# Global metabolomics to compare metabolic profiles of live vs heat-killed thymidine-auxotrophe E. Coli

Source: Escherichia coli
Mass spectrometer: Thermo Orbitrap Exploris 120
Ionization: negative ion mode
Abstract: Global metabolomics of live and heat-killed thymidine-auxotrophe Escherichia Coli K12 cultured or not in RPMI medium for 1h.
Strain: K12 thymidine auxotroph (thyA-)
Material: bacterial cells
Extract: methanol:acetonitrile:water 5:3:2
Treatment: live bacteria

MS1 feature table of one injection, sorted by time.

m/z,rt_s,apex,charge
389.287,150,2.4e5,-
523.341,150,2.1e5,-
127.341,150,2.0e5,-
337.018,150,1.9e5,-
821.648,150,1.8e5,-
575.175,150,1.8e5,-
297.244,150,1.7e5,-
91.816,150,1.5e5,-
598.450,150,1.3e5,-
489.265,150,1.2e5,-
533.393,150,9.8e4,-
291.066,150,7.7e4,-
248.973,150,2.1e5,-
499.090,150,2.0e5,-
147.959,150,1.9e5,-
239.060,150,1.3e5,-
367.273,151,4.9e5,-
158.912,151,1.3e5,-
573.330,151,9.6e4,-
689.584,151,2.2e5,-
629.368,151,1.6e5,-
500.253,151,1.2e5,-
174.042,151,8.3e4,-
551.131,151,7.2e5,1
757.524,151,5.5e5,-
339.231,151,3.9e5,-
586.363,151,3.1e5,-
408.269,151,2.1e5,-
78.386,151,2.1e5,-
405.286,151,1.7e5,-
583.183,151,1.2e5,-
737.497,151,1.5e5,-
171.832,151,1.4e5,-
127.841,151,1.1e5,-
718.420,152,1.4e5,-
216.854,152,9.9e4,-
481.331,152,7.6e5,1
297.153,152,6.7e5,1
444.262,152,5.2e5,-
169.834,152,3.7e5,-
